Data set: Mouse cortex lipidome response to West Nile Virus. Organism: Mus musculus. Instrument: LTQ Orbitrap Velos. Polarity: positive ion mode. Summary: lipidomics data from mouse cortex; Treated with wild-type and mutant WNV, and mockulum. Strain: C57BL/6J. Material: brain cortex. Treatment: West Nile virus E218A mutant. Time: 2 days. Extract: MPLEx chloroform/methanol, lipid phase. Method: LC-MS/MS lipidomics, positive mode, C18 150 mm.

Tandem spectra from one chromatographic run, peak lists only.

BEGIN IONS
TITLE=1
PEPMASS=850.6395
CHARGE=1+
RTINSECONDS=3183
665.550 28
658.748 7
575.115 8
482.260 7
473.753 6
441.998 8
355.325 8
278.982 6
243.177 7
225.100 25
186.076 10
185.075 10
184.073 100
183.021 6
121.970 7
END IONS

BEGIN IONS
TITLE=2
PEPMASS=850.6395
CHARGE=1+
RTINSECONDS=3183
833.643 45
832.749 20
807.646 35
665.532 100
622.260 44
604.637 32
583.651 42
511.702 68
503.214 45
340.159 9
225.182 48
209.112 29
198.063 47
184.109 27
END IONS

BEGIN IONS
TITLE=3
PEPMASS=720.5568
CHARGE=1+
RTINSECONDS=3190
702.766 3
605.788 1
580.536 1
579.628 41
578.689 2
577.738 2
541.485 4
540.358 1
523.511 5
313.255 5
285.287 3
186.021 7
185.022 25
184.035 100
END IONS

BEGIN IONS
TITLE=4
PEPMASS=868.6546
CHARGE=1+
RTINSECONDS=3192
850.066 11
833.723 21
830.765 12
825.724 29
809.644 36
809.040 42
770.017 33
728.008 100
484.503 37
480.164 20
415.380 10
291.076 11
223.254 5
END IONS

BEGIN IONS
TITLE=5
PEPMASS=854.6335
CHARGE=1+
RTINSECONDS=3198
841.724 15
838.585 39
836.890 22
811.414 59
795.380 72
792.775 21
730.642 100
674.812 13
671.498 24
669.541 38
627.476 58
447.275 9
374.170 28
367.412 21
248.226 23
220.994 35
180.818 39
END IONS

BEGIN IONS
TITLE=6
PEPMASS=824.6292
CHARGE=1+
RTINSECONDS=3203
753.539 2
650.173 2
641.748 2
617.035 3
432.371 3
358.853 2
256.744 2
200.831 3
198.089 12
185.077 12
184.073 100
163.984 2
160.842 2
136.069 2
125.000 5
107.087 2
98.051 3
END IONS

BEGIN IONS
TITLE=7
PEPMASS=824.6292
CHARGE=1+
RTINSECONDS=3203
807.556 6
806.682 14
766.583 100
764.950 12
726.644 6
700.454 7
671.726 7
662.656 5
639.458 5
632.466 3
625.617 10
609.519 6
398.250 7
382.441 5
263.929 4
263.294 6
197.957 4
184.084 14
END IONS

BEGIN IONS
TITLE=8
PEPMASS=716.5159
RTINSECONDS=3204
716.522 100
675.109 3
673.606 8
672.673 4
657.692 6
575.774 6
451.251 2
412.296 4
397.464 2
395.204 6
377.230 19
376.297 2
375.324 13
297.217 7
295.227 4
265.070 9
239.001 2
170.949 2
END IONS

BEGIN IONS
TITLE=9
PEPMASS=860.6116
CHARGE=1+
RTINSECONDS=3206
801.570 2
773.434 18
762.595 10
675.633 11
674.538 2
653.476 3
578.375 1
574.357 3
554.698 1
526.357 1
522.297 3
404.291 1
207.972 1
184.065 100
END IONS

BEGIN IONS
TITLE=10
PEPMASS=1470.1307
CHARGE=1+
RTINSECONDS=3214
1411.091 2
1410.098 4
919.693 2
918.679 6
917.645 5
820.696 1
750.610 3
749.620 15
748.671 12
736.578 21
735.599 100
734.690 84
END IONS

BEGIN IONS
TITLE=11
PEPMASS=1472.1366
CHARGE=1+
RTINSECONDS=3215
198.089 1
187.081 2
186.078 12
185.077 22
184.073 100
127.004 1
125.000 10
104.107 2
98.984 4
END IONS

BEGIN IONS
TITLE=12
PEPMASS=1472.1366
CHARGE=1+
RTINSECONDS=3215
1421.954 55
1412.011 10
1384.109 8
1380.094 7
1250.013 4
920.795 8
919.912 18
902.799 22
859.429 7
821.735 16
750.864 10
749.802 9
738.804 17
737.685 63
736.685 96
735.654 100
734.980 18
545.883 13
END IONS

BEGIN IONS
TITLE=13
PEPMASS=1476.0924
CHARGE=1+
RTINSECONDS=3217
1469.009 1
1013.033 1
925.717 9
924.038 2
917.719 13
916.780 1
819.727 3
756.650 14
748.604 16
743.719 1
742.577 100
740.527 2
739.710 11
738.605 5
737.779 3
736.794 7
735.753 3
734.643 98
END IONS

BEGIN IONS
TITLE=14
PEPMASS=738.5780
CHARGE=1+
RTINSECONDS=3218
188.082 2
187.081 9
186.078 45
185.077 42
184.073 100
125.000 4
104.107 1
END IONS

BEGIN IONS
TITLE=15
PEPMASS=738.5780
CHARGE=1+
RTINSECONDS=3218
558.529 1
499.433 2
498.536 3
481.463 1
478.281 1
187.043 9
186.012 53
185.020 57
183.990 100
END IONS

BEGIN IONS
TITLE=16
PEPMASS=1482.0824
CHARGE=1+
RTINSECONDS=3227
1421.847 9
1206.734 8
1115.957 24
1114.586 67
1113.590 30
986.320 6
917.639 9
760.574 17
749.741 7
748.598 79
747.685 71
746.657 76
745.613 17
744.575 21
737.829 7
736.706 13
735.607 58
734.658 100
END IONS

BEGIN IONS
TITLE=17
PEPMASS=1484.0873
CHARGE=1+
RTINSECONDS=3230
1468.182 38
1444.015 48
1264.698 28
1120.104 37
1114.911 72
931.654 26
918.886 23
765.196 26
753.848 100
750.789 41
749.929 55
748.677 23
747.700 56
736.528 41
735.720 24
734.644 27
694.615 45
570.427 22
END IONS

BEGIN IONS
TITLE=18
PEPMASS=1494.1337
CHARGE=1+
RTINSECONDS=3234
1435.206 6
1353.419 1
945.728 2
944.719 3
943.647 5
917.654 5
845.837 1
819.686 1
774.661 14
762.704 2
761.673 3
760.624 100
758.783 1
757.593 2
748.625 14
735.612 3
734.564 90
732.645 2
END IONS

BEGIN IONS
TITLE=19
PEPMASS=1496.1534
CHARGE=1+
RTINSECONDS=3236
1437.134 6
1436.178 7
945.619 3
944.606 8
943.643 4
918.638 6
917.723 4
776.621 4
775.594 15
774.594 10
762.572 26
761.568 100
760.599 80
749.611 14
748.608 10
736.595 23
735.598 89
734.615 79
END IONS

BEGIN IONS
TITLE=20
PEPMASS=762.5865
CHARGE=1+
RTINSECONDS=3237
714.344 3
638.542 7
506.072 5
312.130 2
264.300 4
185.924 11
185.026 28
184.031 100
END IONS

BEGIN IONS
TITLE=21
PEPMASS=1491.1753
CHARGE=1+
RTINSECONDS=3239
1433.094 1
945.693 2
944.677 49
943.676 100
884.702 1
864.720 1
863.773 1
775.622 6
774.591 8
761.607 41
760.603 75
757.649 2
756.615 2
745.753 2
732.669 25
731.642 55
714.561 1
713.645 1
END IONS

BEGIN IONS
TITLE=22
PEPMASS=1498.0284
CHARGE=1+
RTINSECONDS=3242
1438.208 11
777.573 9
776.631 16
775.555 10
764.651 9
763.572 52
762.571 100
761.597 85
760.599 30
751.715 6
750.567 11
749.585 14
748.591 9
738.701 11
737.619 43
736.575 88
735.595 91
734.574 33
END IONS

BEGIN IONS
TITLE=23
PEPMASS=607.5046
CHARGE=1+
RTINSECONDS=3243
589.578 96
565.507 13
559.456 18
553.483 8
515.652 10
449.307 9
397.369 6
379.396 9
351.227 9
333.194 6
309.232 11
289.148 10
279.339 100
263.135 8
255.259 25
243.266 8
177.185 10
159.146 10
END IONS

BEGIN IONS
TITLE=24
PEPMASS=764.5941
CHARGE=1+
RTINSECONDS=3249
188.082 2
187.081 10
186.077 47
185.077 42
184.073 100
127.004 1
125.000 3
104.107 1
END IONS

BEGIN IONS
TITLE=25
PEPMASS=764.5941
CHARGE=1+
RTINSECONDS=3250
623.568 11
602.727 1
524.382 1
507.497 6
498.185 2
187.122 20
185.999 73
185.133 52
184.032 100
168.177 3
END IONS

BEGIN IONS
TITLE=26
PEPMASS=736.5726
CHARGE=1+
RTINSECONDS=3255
186.077 10
185.077 24
184.073 100
125.000 6
END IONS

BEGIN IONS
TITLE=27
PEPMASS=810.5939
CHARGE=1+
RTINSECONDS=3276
792.782 4
751.634 70
750.753 18
686.460 5
648.744 33
647.697 21
632.798 12
631.750 5
630.683 100
629.727 35
628.730 22
627.686 23
626.680 4
618.877 17
617.554 3
528.434 3
384.433 3
183.990 88
END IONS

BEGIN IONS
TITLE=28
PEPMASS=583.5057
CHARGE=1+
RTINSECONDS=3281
565.567 46
547.420 31
530.368 6
509.497 12
492.213 9
341.293 13
331.409 27
316.375 5
294.694 13
284.258 21
279.267 100
277.294 7
269.266 13
267.229 12
227.153 8
213.196 9
191.102 23
177.131 18
END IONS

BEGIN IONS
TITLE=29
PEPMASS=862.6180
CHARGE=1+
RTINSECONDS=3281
832.942 5
782.710 34
780.598 18
775.475 6
693.638 7
655.617 14
629.551 10
627.880 5
620.587 26
602.624 10
597.394 20
552.412 4
551.415 11
224.219 6
216.863 6
185.820 10
185.062 34
184.122 100
END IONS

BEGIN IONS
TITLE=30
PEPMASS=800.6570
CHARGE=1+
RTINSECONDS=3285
634.029 1
347.991 1
320.398 1
301.086 1
279.119 1
198.089 100
186.078 5
185.077 15
184.073 69
164.008 2
139.015 12
131.087 1
125.000 5
120.965 1
95.085 1
93.070 2
END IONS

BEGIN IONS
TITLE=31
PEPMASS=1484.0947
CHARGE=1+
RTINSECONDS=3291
1339.859 5
1034.920 6
917.646 31
749.665 67
748.635 100
735.784 58
734.898 38
732.548 46
699.960 10
676.731 12
571.305 7
501.292 8
370.813 7
345.283 13
END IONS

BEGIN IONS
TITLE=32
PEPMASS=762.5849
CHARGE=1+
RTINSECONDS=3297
732.640 2
718.512 1
534.392 2
505.540 3
498.283 6
497.454 6
495.455 6
385.334 2
378.319 6
252.237 2
186.052 23
185.044 35
184.053 100
165.974 2
END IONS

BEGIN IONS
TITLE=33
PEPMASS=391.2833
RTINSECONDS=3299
391.279 58
293.303 100
292.300 38
140.011 1
109.101 2
95.086 2
END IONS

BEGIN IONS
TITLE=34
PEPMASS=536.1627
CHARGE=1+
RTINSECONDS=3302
415.036 31
399.004 1
359.028 14
355.069 2
344.976 32
341.017 11
326.965 8
299.061 100
297.083 1
283.030 2
281.051 81
239.095 6
225.043 6
223.063 10
221.084 14
167.055 15
149.045 70
147.065 4
END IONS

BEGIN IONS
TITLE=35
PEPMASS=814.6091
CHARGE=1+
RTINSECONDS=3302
188.081 1
187.081 7
186.078 37
185.077 38
184.073 100
127.004 2
125.000 7
98.984 1
END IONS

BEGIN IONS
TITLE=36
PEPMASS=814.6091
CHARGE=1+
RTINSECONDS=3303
771.538 2
631.796 1
629.655 4
529.382 3
528.553 2
527.387 5
526.318 2
508.378 2
341.961 2
188.101 5
187.065 7
186.066 39
185.017 43
184.014 100
END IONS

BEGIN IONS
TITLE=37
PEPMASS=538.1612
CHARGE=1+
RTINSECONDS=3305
417.033 11
361.024 9
346.973 40
345.976 13
344.976 17
328.962 10
301.058 79
300.062 33
299.061 64
283.048 63
282.051 23
281.051 53
225.043 12
221.084 13
167.055 22
151.041 31
150.043 11
149.045 100
END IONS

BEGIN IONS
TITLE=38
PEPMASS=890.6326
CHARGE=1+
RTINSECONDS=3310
834.708 100
705.714 47
651.557 21
623.530 18
264.180 5
263.134 7
END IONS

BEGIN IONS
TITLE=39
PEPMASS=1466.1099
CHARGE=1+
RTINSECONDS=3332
1455.569 3
1407.217 8
1195.839 2
931.699 9
913.606 3
872.551 2
762.706 7
749.571 5
748.620 69
732.778 14
719.632 7
718.592 100
663.486 1
END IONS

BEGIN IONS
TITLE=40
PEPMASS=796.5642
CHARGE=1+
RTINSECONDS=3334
737.694 9
673.461 6
655.532 100
654.665 23
653.561 26
627.653 54
320.117 3
END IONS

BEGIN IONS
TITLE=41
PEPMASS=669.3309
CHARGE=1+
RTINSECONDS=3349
652.335 94
651.697 14
650.429 3
339.967 35
312.355 3
295.235 100
283.264 5
277.254 8
179.117 1
165.120 2
137.106 1
END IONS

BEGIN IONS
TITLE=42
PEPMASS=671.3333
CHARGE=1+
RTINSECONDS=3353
654.343 100
652.702 14
642.231 3
434.723 4
342.930 6
342.024 22
340.716 37
297.371 22
295.143 27
270.145 4
140.143 4
END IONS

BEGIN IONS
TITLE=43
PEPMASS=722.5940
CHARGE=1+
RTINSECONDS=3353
625.586 3
599.547 1
450.187 1
186.037 10
185.011 26
183.973 100
END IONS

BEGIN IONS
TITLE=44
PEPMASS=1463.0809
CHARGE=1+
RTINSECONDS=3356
1428.006 43
1419.403 12
1203.797 14
927.659 5
745.583 100
744.785 26
719.588 11
718.811 39
605.938 22
577.603 37
564.151 11
444.859 6
401.763 39
END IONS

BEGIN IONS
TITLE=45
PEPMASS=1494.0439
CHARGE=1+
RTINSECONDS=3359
1436.097 3
1435.153 4
958.694 4
957.725 10
904.692 1
903.680 3
859.755 1
805.740 1
789.686 5
788.687 14
775.641 23
774.635 67
735.724 3
734.660 10
721.624 28
720.632 100
END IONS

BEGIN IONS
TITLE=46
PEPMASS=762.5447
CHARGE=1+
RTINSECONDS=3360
744.734 5
743.870 3
612.613 2
600.473 2
551.963 6
524.298 11
505.354 3
497.490 6
496.202 8
465.781 3
392.279 5
385.320 42
378.249 47
367.354 2
340.057 16
185.979 7
185.051 9
184.025 100
END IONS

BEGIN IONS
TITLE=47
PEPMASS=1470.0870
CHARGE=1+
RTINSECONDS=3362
1310.338 12
1264.422 9
1247.767 11
748.982 16
744.601 100
726.607 16
603.535 15
590.954 3
END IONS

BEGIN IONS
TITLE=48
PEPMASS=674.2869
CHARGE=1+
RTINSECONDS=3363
655.651 57
407.446 100
375.310 14
END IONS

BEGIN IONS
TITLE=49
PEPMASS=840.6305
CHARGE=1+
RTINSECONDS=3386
822.647 2
797.649 3
743.056 1
657.632 2
656.658 2
655.546 45
574.446 1
555.435 2
522.286 1
500.612 2
497.545 1
479.250 2
186.075 13
185.035 33
184.015 100
END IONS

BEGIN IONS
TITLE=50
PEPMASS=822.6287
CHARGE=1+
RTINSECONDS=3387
805.723 4
763.520 11
681.854 8
660.694 4
643.638 1
642.712 4
641.810 3
639.554 4
512.491 2
462.451 4
364.424 1
283.709 1
185.126 9
183.966 100
END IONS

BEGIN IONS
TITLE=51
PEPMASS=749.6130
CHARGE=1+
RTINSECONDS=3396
187.081 2
186.077 19
185.077 29
184.073 100
125.000 3
104.107 1
END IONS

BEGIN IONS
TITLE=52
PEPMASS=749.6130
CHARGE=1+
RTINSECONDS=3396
749.617 8
731.567 4
706.396 5
694.023 3
652.695 8
651.635 19
650.767 4
639.397 3
565.836 5
530.713 7
510.357 3
386.333 3
385.310 2
364.311 12
187.070 5
186.043 18
184.967 44
184.061 100
END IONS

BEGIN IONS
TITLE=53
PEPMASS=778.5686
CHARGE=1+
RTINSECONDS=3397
776.284 6
760.580 10
735.922 24
718.531 8
698.603 5
680.473 16
637.584 100
598.611 15
522.357 7
508.547 17
421.338 12
403.287 13
394.467 25
392.342 9
391.328 24
388.135 5
202.080 10
198.041 10
END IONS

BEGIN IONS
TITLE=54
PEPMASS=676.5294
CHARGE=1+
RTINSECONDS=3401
662.581 100
553.479 98
514.368 28
472.873 40
390.450 57
355.108 43
END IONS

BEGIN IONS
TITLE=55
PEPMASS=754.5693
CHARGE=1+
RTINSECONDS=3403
736.583 65
735.653 71
709.813 52
697.652 35
657.645 91
656.585 37
630.596 53
613.571 59
514.274 38
469.298 55
457.560 55
390.473 100
364.341 25
184.032 42
END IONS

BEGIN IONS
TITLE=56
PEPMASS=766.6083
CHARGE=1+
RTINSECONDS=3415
188.082 2
187.081 10
186.078 47
185.077 43
184.073 100
127.004 2
126.004 1
125.000 7
104.107 1
END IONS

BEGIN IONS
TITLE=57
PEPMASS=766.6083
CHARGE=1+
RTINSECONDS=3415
625.750 2
528.252 1
526.299 2
188.028 4
187.055 12
185.971 58
185.064 45
184.005 100
END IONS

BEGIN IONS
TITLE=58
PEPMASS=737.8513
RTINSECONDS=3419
731.027 1
595.468 1
533.940 1
392.204 1
291.720 1
269.296 2
268.291 10
267.860 1
267.287 18
266.284 11
261.718 1
187.081 4
186.078 25
185.077 31
184.073 100
164.112 1
161.154 1
125.000 2
END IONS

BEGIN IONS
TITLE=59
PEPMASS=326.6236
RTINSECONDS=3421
310.310 100
233.036 14
229.743 2
229.098 3
188.226 2
153.168 2
153.070 7
152.873 2
98.984 29
END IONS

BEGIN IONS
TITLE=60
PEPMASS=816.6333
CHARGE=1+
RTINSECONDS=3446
773.545 19
757.725 1
743.150 1
693.611 7
676.334 1
675.524 19
552.485 3
551.402 2
534.640 1
532.455 1
524.517 1
505.348 3
186.052 10
185.065 22
183.985 100
END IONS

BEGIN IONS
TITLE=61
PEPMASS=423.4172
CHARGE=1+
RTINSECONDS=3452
369.387 100
367.407 20
333.220 8
297.295 4
275.198 4
269.196 10
261.270 24
END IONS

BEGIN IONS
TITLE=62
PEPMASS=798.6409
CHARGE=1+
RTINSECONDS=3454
755.497 22
675.530 3
657.520 30
635.540 3
487.222 10
445.268 2
414.273 2
307.299 8
185.076 4
184.073 100
164.008 22
146.982 2
145.998 3
135.116 2
124.999 3
120.966 15
109.101 2
95.085 3
END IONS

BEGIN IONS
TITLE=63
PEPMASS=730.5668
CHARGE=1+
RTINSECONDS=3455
712.660 40
711.634 6
710.561 2
633.572 22
589.618 39
487.347 2
463.173 7
392.338 73
391.271 100
390.299 68
365.309 2
364.307 3
341.280 13
340.181 16
339.250 16
293.356 2
292.204 2
176.960 2
END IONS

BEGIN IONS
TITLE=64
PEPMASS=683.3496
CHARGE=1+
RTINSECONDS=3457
665.428 12
654.962 24
611.307 12
584.779 20
546.584 37
400.299 100
395.289 14
369.840 59
317.993 27
294.197 36
271.172 18
247.298 67
216.114 17
215.060 21
213.097 19
185.237 19
151.174 16
END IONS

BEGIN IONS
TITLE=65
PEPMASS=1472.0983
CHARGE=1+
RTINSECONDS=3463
1425.900 2
1412.943 3
1400.835 2
1218.574 4
1208.978 5
970.865 18
969.731 7
946.554 8
787.719 6
753.552 8
752.540 100
734.454 4
722.073 5
720.730 43
719.963 23
611.551 9
579.638 84
392.350 27
END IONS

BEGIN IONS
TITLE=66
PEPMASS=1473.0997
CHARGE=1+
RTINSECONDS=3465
972.859 18
971.826 17
970.729 6
754.550 64
753.714 100
752.705 40
735.645 7
722.531 23
721.648 17
720.655 39
612.597 12
581.525 35
580.539 90
579.613 65
393.329 17
392.282 42
362.821 8
361.278 11
END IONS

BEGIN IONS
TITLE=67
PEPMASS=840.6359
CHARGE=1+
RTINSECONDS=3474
797.639 1
655.583 52
556.416 2
186.114 3
184.974 10
183.955 100
END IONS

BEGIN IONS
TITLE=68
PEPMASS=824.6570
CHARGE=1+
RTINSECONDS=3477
806.631 4
765.579 3
683.768 5
682.949 1
662.771 50
646.629 7
644.653 100
632.715 4
584.370 2
561.684 1
349.378 1
264.280 5
186.021 2
184.114 13
END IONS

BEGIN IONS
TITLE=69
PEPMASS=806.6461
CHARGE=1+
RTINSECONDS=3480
628.602 3
626.587 2
282.279 10
280.263 5
266.284 3
264.268 100
262.253 61
252.268 19
250.253 12
184.073 41
135.117 2
125.000 2
121.101 4
109.101 4
107.086 2
97.101 2
95.086 5
93.070 2
END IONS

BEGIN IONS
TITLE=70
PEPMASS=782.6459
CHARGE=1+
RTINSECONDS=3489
599.500 1
264.258 3
263.256 10
262.253 11
251.256 1
250.253 2
184.073 100
146.982 2
125.000 2
END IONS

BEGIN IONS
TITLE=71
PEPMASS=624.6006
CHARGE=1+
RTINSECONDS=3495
607.506 41
606.701 100
581.061 24
568.393 37
566.704 8
564.532 22
545.116 10
441.734 9
409.341 11
397.416 13
353.412 13
342.390 11
313.231 7
295.172 6
282.292 19
264.291 17
165.006 14
154.159 10
END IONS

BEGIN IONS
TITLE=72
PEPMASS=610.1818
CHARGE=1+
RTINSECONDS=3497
489.056 2
418.995 7
415.036 10
400.985 12
355.070 100
344.976 5
310.311 2
299.062 20
285.010 31
282.279 2
281.051 16
268.979 2
266.999 4
239.095 14
225.043 2
221.084 30
167.055 4
149.045 18
END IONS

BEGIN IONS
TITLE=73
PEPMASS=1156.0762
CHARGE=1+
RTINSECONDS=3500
1138.712 11
1137.984 18
1106.733 11
1068.398 15
914.791 28
795.475 10
590.566 42
589.581 100
588.619 48
570.447 6
530.179 18
522.314 10
521.016 14
517.237 9
505.409 28
501.873 6
429.408 9
347.178 8
END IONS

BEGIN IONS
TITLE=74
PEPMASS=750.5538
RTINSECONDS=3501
707.501 3
609.565 27
608.561 9
607.556 13
423.961 2
396.921 2
390.280 3
387.290 3
386.279 2
361.273 5
229.977 2
187.080 3
186.078 22
185.077 31
184.073 100
181.999 1
164.008 3
95.086 2
END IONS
